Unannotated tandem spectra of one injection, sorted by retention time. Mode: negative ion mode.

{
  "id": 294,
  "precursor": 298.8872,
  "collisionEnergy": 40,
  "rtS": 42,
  "mass_to_charge": [72.0086, 74.0242, 92.9278, 94.9248, 96.9219, 102.9567, 104.9540, 118.0507, 124.0075, 162.9128],
  "intensity": [1, 4, 11, 100, 8, 15, 17, 4, 4, 2]
}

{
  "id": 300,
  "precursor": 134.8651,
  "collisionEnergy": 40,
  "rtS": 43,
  "mass_to_charge": [72.9925, 75.0081, 94.9249, 134.8656],
  "intensity": [2, 27, 4, 100]
}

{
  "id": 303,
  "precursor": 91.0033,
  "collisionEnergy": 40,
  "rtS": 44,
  "mass_to_charge": [59.8655, 62.7997, 69.9295, 72.9927],
  "intensity": [8, 9, 9, 100]
}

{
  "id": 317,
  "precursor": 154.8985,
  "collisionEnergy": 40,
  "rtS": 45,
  "mass_to_charge": [72.0086, 78.9588, 79.9570, 93.0457, 94.9250, 94.9809, 96.9219, 96.9599, 96.9698, 118.0507, 126.9037, 137.0370, 147.9073, 154.8989],
  "intensity": [1, 3, 2, 2, 64, 1, 32, 11, 6, 2, 100, 1, 1, 10]
}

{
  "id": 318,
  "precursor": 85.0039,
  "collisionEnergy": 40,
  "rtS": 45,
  "mass_to_charge": [55.0182, 57.9927, 68.9559, 85.0039],
  "intensity": [2, 7, 14, 100]
}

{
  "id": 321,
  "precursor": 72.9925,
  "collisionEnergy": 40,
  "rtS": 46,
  "mass_to_charge": [54.0005, 55.2173, 72.9926],
  "intensity": [1, 1, 100]
}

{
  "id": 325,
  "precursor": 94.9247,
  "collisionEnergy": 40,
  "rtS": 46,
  "mass_to_charge": [79.9570, 94.9248],
  "intensity": [14, 100]
}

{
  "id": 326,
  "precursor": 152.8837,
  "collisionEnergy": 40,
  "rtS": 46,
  "mass_to_charge": [74.0243, 78.9586, 79.9569, 80.9650, 88.0402, 92.9278, 94.9248, 94.9806, 96.9694, 122.9758],
  "intensity": [4, 24, 4, 8, 5, 49, 100, 4, 1, 2]
}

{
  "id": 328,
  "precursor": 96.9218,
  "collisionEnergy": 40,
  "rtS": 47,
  "mass_to_charge": [60.9924, 78.9585, 79.9569, 81.9527, 96.9219],
  "intensity": [8, 97, 24, 4, 100]
}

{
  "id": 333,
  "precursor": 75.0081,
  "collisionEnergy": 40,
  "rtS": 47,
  "mass_to_charge": [69.0061, 72.9928, 75.0083],
  "intensity": [1, 5, 100]
}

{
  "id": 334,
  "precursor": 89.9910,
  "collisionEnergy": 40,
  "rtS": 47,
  "mass_to_charge": [59.0131, 60.9924, 61.9958, 89.9912],
  "intensity": [2, 100, 4, 6]
}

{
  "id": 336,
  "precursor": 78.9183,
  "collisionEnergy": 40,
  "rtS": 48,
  "mass_to_charge": [63.9619, 78.9185],
  "intensity": [10, 100]
}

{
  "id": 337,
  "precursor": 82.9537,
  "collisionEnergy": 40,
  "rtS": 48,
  "mass_to_charge": [55.0182, 66.9588, 82.9537],
  "intensity": [1, 4, 100]
}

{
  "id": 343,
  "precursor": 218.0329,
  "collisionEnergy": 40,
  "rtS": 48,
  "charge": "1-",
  "mass_to_charge": [59.0133, 68.8790, 78.9185, 92.9279, 104.8740, 146.9761, 157.0628, 168.0340, 175.0732],
  "intensity": [23, 23, 26, 48, 24, 42, 100, 47, 53]
}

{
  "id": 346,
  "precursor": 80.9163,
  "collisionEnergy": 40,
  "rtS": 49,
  "mass_to_charge": [79.9568, 80.9164],
  "intensity": [2, 100]
}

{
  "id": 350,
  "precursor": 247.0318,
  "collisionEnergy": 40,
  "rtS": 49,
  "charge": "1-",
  "mass_to_charge": [60.9925, 72.9925, 75.0085, 82.9538, 88.9878, 116.9831, 135.0301, 157.0122, 175.0219],
  "intensity": [26, 2, 3, 3, 100, 3, 4, 4, 1]
}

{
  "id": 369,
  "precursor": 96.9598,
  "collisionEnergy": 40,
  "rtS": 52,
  "mass_to_charge": [78.9585, 79.9568, 96.9600],
  "intensity": [19, 4, 100]
}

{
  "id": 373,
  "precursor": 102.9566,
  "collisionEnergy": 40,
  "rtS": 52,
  "mass_to_charge": [52.9861, 57.0338, 58.0292, 59.0131, 71.0494, 74.9614, 76.0008, 85.0294],
  "intensity": [2, 3, 3, 100, 2, 9, 2, 3]
}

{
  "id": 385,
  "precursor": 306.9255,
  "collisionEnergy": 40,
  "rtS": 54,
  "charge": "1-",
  "mass_to_charge": [90.9711, 92.0811, 126.9050, 144.9457, 172.9410, 216.9308],
  "intensity": [33, 1, 1, 100, 1, 16]
}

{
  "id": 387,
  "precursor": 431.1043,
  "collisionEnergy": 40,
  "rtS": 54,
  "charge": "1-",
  "mass_to_charge": [54.0123, 60.9923, 79.0648, 88.9876, 92.0877, 120.0745, 160.9911, 209.0115, 391.0425],
  "intensity": [2, 23, 2, 100, 2, 2, 3, 3, 2]
}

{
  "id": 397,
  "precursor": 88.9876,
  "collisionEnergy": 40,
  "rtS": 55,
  "mass_to_charge": [60.9924, 88.9876],
  "intensity": [100, 68]
}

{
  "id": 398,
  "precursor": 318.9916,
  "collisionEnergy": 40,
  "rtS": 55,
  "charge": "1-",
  "mass_to_charge": [72.9926, 80.0366, 83.9187, 85.0372, 88.9879, 135.0294, 157.0116, 175.0227],
  "intensity": [50, 25, 26, 30, 44, 32, 100, 36]
}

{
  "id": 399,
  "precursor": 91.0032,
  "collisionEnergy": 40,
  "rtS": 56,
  "mass_to_charge": [60.9926, 61.9960, 62.9968, 72.9925],
  "intensity": [28, 27, 100, 34]
}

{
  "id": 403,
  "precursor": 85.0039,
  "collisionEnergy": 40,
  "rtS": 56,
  "mass_to_charge": [57.9928, 85.0039],
  "intensity": [7, 100]
}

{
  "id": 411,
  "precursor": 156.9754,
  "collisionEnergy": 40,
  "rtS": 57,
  "mass_to_charge": [59.0245, 60.9925, 71.0245, 72.9926, 73.0610, 84.9904, 88.9876, 96.9600, 97.0043, 112.0517, 114.0311, 137.0452],
  "intensity": [9, 21, 14, 3, 2, 27, 100, 3, 84, 2, 58, 2]
}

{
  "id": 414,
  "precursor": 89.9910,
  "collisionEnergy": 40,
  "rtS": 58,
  "mass_to_charge": [60.9924, 61.9958, 89.9911],
  "intensity": [100, 4, 5]
}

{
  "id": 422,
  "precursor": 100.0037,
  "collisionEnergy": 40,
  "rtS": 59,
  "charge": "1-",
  "mass_to_charge": [72.9925, 100.0037],
  "intensity": [100, 10]
}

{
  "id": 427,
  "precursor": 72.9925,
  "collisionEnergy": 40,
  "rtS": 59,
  "mass_to_charge": [72.9926],
  "intensity": [100]
}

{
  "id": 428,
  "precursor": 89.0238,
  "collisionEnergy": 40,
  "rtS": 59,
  "mass_to_charge": [60.9924],
  "intensity": [100]
}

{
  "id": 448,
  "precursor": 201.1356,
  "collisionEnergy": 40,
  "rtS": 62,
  "mass_to_charge": [60.9924, 72.0084, 72.9928, 88.9878, 89.9912, 110.9700, 111.9735, 112.0881, 114.0311, 114.0565, 115.0149, 128.9805, 156.0784, 201.1364],
  "intensity": [17, 1, 2, 76, 2, 100, 2, 1, 2, 4, 20, 6, 6, 4]
}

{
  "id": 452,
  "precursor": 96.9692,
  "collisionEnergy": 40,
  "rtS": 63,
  "mass_to_charge": [78.9585, 79.9569],
  "intensity": [100, 22]
}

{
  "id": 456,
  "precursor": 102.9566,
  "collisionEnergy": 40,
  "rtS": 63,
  "mass_to_charge": [59.0131, 74.9614, 75.0082],
  "intensity": [100, 4, 4]
}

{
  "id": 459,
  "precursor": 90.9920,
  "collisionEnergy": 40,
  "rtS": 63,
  "mass_to_charge": [60.9926, 61.9960, 62.9969, 72.9925, 90.9918],
  "intensity": [100, 29, 83, 26, 91]
}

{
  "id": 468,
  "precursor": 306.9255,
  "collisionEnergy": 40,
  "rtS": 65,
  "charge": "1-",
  "mass_to_charge": [90.9711, 144.9456, 216.9306],
  "intensity": [29, 100, 14]
}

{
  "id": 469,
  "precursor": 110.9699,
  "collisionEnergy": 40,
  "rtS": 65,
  "mass_to_charge": [75.8622, 79.9571, 82.2201, 103.1257],
  "intensity": [57, 100, 59, 55]
}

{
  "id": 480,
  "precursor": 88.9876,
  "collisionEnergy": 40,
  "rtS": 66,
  "mass_to_charge": [60.9925, 88.9876],
  "intensity": [100, 61]
}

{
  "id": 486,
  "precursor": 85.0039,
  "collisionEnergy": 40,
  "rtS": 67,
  "mass_to_charge": [57.9928, 85.0039],
  "intensity": [5, 100]
}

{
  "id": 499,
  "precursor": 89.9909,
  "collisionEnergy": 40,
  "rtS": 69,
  "mass_to_charge": [60.9924, 61.9959, 89.9911],
  "intensity": [100, 4, 5]
}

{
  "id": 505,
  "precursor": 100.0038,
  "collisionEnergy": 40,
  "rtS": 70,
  "mass_to_charge": [72.9925, 100.0037],
  "intensity": [100, 11]
}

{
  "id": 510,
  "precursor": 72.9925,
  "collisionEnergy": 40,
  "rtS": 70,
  "mass_to_charge": [53.9105, 55.3938, 66.9677, 72.9926],
  "intensity": [2, 2, 1, 100]
}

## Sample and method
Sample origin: Canis lupus familiaris
Instrument: Thermo Q Exactive Orbitrap
Run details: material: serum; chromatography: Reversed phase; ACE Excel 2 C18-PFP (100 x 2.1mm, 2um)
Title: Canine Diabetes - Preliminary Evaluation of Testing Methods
